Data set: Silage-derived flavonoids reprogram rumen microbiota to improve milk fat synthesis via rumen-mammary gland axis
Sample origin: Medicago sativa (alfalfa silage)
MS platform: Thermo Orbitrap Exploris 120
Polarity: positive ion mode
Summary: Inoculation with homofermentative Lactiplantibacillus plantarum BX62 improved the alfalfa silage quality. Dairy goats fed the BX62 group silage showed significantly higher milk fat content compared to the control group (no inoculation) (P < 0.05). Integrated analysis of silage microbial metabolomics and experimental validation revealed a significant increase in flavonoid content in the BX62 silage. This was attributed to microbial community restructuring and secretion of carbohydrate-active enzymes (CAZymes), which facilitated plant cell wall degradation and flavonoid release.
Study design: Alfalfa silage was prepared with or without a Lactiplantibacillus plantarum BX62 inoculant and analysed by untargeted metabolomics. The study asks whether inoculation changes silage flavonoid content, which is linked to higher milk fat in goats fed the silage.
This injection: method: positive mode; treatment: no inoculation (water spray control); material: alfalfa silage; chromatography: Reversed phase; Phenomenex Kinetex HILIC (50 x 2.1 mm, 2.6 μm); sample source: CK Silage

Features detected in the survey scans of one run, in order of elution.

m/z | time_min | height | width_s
553.4117 | 5.00 | 2.8e6 | 2
337.2735 | 5.00 | 2.7e6 | 3
567.2609 | 5.00 | 2.6e6 | 2
604.4446 | 5.00 | 2.2e6 | 2
562.4299 | 5.00 | 1.8e6 | 2
461.3621 | 5.00 | 1.6e6 | 2
834.5392 | 5.00 | 1.6e6 | 6
639.2819 | 5.00 | 1.5e6 | 2
672.5231 | 5.00 | 1.5e6 | 3
502.3784 | 5.01 | 2.5e6 | 2
422.3840 | 5.01 | 1.9e6 | 3
628.5002 | 5.01 | 1.6e6 | 3
615.2558 | 5.02 | 9.2e6 | 4
1025.7292 | 5.02 | 2.1e6 | 2
631.2327 | 5.02 | 1.6e6 | 3
589.4260 | 5.02 | 1.3e6 | 5
148.3209 | 5.03 | 2.2e6 | 5
1020.7762 | 5.03 | 2.0e6 | 3
578.2507 | 5.04 | 3.7e6 | 5
148.4439 | 5.04 | 3.0e6 | 5
877.5830 | 5.04 | 2.2e6 | 2
872.6290 | 5.04 | 2.6e6 | 4
584.4748 | 5.04 | 1.9e6 | 5
763.5199 | 5.04 | 1.8e6 | 2
833.5576 | 5.05 | 2.6e6 | 3
540.4443 | 5.05 | 1.9e6 | 6
623.2850 | 5.06 | 9.4e6 | 3
665.3327 | 5.06 | 4.9e6 | 3
758.5605 | 5.06 | 3.5e6 | 3
496.3652 | 5.06 | 2.2e6 | 2
313.2732 | 5.06 | 1.4e6 | 3
828.6050 | 5.06 | 6.5e6 | 3
714.5362 | 5.06 | 6.2e6 | 2
579.2549 | 5.06 | 3.1e6 | 5
719.4907 | 5.06 | 2.4e6 | 2
418.3314 | 5.06 | 1.5e6 | 3
789.5350 | 5.07 | 4.0e6 | 2
582.4312 | 5.07 | 3.4e6 | 2
531.4012 | 5.07 | 3.0e6 | 3
399.2892 | 5.07 | 2.9e6 | 3
812.6125 | 5.07 | 2.5e6 | 3
633.4671 | 5.07 | 2.5e6 | 2
767.5494 | 5.07 | 2.4e6 | 3
336.2526 | 5.07 | 2.1e6 | 3
684.5010 | 5.07 | 1.6e6 | 2
335.2942 | 5.08 | 2.4e6 | 3
653.4843 | 5.08 | 2.2e6 | 2
496.4191 | 5.08 | 2.1e6 | 4
540.3845 | 5.08 | 1.3e6 | 2
670.5100 | 5.08 | 9.2e6 | 3
745.5069 | 5.08 | 7.8e6 | 3
723.5223 | 5.08 | 4.1e6 | 3
639.2824 | 5.08 | 4.0e6 | 3
675.4623 | 5.08 | 3.7e6 | 3
817.5104 | 5.08 | 1.6e6 | 5
713.5223 | 5.08 | 1.6e6 | 3
339.2890 | 5.08 | 1.5e6 | 3
349.2733 | 5.09 | 7.0e6 | 3
375.2890 | 5.09 | 5.4e6 | 3
307.2629 | 5.09 | 4.5e6 | 3
768.5860 | 5.09 | 3.9e6 | 2
662.4869 | 5.09 | 2.2e6 | 3
569.4214 | 5.09 | 2.1e6 | 4
518.3724 | 5.09 | 1.7e6 | 2
465.3097 | 5.09 | 1.6e6 | 3
1052.7684 | 5.09 | 1.6e6 | 2
371.1010 | 5.09 | 1.6e6 | 2
406.3316 | 5.09 | 1.6e6 | 3
599.4434 | 5.09 | 1.4e6 | 7
363.2890 | 5.10 | 9.8e6 | 3
626.4831 | 5.10 | 9.7e6 | 3
631.4386 | 5.10 | 4.3e6 | 3
560.4191 | 5.10 | 3.4e6 | 3
342.2998 | 5.10 | 2.3e6 | 3
275.2004 | 5.10 | 2.2e6 | 7
354.3366 | 5.10 | 1.6e6 | 3
382.3098 | 5.10 | 1.5e6 | 2
701.4803 | 5.11 | 9.7e6 | 3
724.5591 | 5.11 | 6.1e6 | 3
461.3622 | 5.11 | 3.5e6 | 3
475.3785 | 5.11 | 3.4e6 | 4
609.4531 | 5.11 | 3.1e6 | 2
1008.7408 | 5.11 | 2.4e6 | 3
722.5380 | 5.11 | 2.0e6 | 2
541.4055 | 5.11 | 1.3e6 | 5
511.5190 | 5.11 | 7.8e6 | 2
679.4980 | 5.11 | 7.7e6 | 3
323.2942 | 5.11 | 2.7e6 | 3
297.2894 | 5.11 | 2.2e6 | 2
454.3313 | 5.11 | 1.9e6 | 2
380.2788 | 5.11 | 1.7e6 | 3
942.7501 | 5.11 | 1.4e6 | 2
70.8117 | 5.11 | 1.3e6 | 1
582.4585 | 5.12 | 6.3e6 | 3
377.3049 | 5.12 | 6.0e6 | 3
964.7134 | 5.12 | 4.0e6 | 3
351.2891 | 5.12 | 3.6e6 | 3
491.3729 | 5.12 | 2.4e6 | 3
640.4737 | 5.12 | 2.0e6 | 3
582.5464 | 5.12 | 1.8e6 | 2
